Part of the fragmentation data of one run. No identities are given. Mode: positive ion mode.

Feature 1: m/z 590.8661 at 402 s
101.0610; 16
116.0721; 9
117.0903; 10
120.0762; 11
129.0920; 9
133.0863; 100
147.1040; 13
169.1343; 12
173.1209; 9
177.1103; 40
183.1486; 13
186.1236; 21
187.1055; 14
191.1278; 18
199.0945; 14
201.1240; 9
215.1368; 11
230.1132; 17
283.1753; 9
301.1602; 9
353.2234; 13
421.2379; 9

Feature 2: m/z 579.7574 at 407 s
124.0810; 14
133.0863; 100
134.0878; 12
146.0986; 12
147.0998; 29
169.0977; 21
175.0964; 14
177.1124; 83
180.1061; 15
186.1238; 96
187.1235; 23
191.1281; 36
199.0974; 16
205.1417; 19
208.1046; 16
214.1178; 19
221.1343; 19
239.1451; 12
249.1687; 15
257.1341; 16
265.1667; 12
509.2874; 13

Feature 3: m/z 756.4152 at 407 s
131.1049; 6
133.0890; 11
176.0393; 16
177.1122; 14
188.1016; 6
199.1041; 6
212.1480; 5
227.1001; 18
229.1563; 18
244.1307; 6
247.0747; 11
264.1026; 8
267.1342; 21
284.1590; 8
286.1331; 5
344.1814; 100
345.1841; 12
375.1272; 8
414.2009; 7
421.2306; 5
490.1501; 7
588.3036; 9

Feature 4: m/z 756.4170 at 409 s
129.0963; 4
133.0858; 12
151.0878; 4
173.1151; 4
176.0368; 6
177.1120; 17
191.1275; 5
199.1131; 5
201.1224; 4
215.1384; 5
227.1039; 17
229.1517; 10
230.1159; 4
245.1146; 4
267.1349; 21
268.1375; 5
344.1817; 100
345.1858; 17
383.2305; 5
414.2010; 10
490.1609; 4
588.3060; 5

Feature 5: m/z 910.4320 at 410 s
177.1133; 2
187.1048; 1
212.0985; 1
215.1369; 2
229.1539; 7
230.1157; 1
233.1234; 1
244.1236; 2
245.1089; 2
263.1366; 2
332.1575; 1
344.1766; 1
383.2296; 3
405.2094; 2
528.2150; 1
649.3456; 3
682.2874; 1
797.3424; 11
798.3425; 5
799.3492; 1
907.4154; 2
910.4315; 100

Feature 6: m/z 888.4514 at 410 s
155.0793; 9
183.1480; 4
229.1541; 58
230.1586; 9
236.1429; 5
244.1283; 4
252.1385; 7
267.1314; 3
274.0923; 3
286.1752; 16
337.2230; 9
344.1836; 10
359.1591; 23
360.1644; 8
365.2191; 3
366.2144; 3
383.2278; 100
384.2316; 23
385.2325; 3
399.2054; 4
506.2290; 9
507.2362; 3

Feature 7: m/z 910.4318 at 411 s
129.0952; 4
133.0832; 3
191.1255; 2
229.1521; 7
230.1248; 2
244.1305; 3
263.1335; 2
325.1846; 2
326.2112; 2
344.1896; 2
345.1871; 2
361.2013; 2
383.2282; 3
405.2037; 5
422.2092; 2
470.2249; 2
597.2565; 2
649.3307; 6
707.2908; 2
797.3436; 6
798.3569; 5
910.4312; 100

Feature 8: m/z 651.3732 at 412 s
101.0603; 2
129.0895; 3
130.0498; 3
133.0858; 12
147.0769; 14
147.1043; 2
177.1106; 5
191.1270; 3
227.1024; 7
244.1292; 100
245.1334; 13
309.1812; 25
310.1834; 6

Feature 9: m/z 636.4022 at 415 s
131.0886; 19
133.0865; 100
146.0948; 19
147.1022; 42
153.1035; 16
173.1174; 25
175.1138; 20
177.1121; 93
191.1298; 29
199.0923; 15
205.1404; 14
221.1348; 29
230.1124; 20
233.1304; 17
235.1570; 16
261.1355; 15
261.1590; 14
363.1995; 16
421.2365; 15
509.2925; 13
523.3100; 15
567.3342; 14

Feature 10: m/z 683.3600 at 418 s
133.0615; 3
133.0866; 10
177.1106; 4
213.0860; 9
230.1127; 100
231.1170; 11
244.1277; 3
327.1906; 5
329.1817; 3
355.1874; 11

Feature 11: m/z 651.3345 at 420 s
133.0866; 38
147.0759; 9
147.1026; 8
167.0824; 6
169.1326; 6
177.1112; 12
184.1073; 12
191.1258; 13
199.0936; 6
212.1028; 41
213.1077; 9
229.1538; 100
230.1565; 12
235.1550; 5
244.1285; 41
309.1494; 17
343.1973; 5
377.2145; 9
440.2494; 14
597.3471; 5
611.3613; 6
648.3030; 5

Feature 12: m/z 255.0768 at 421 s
124.0763; 2
143.0769; 2
154.0662; 12
155.0648; 3
181.0751; 66
182.0594; 9
209.0696; 35
210.0726; 3
227.0804; 100
228.0831; 15
255.0755; 7

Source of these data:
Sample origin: Staphylococcus aureus
Instrument: maXis
Run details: medium: BHI with XAD16; method: C18 reversed phase, maXis Q-TOF, ESI positive; material: culture XAD16 extract; setting: anaerobic; extract: methanol-water (4:1); treatment: monoculture; strain: JE2
Study: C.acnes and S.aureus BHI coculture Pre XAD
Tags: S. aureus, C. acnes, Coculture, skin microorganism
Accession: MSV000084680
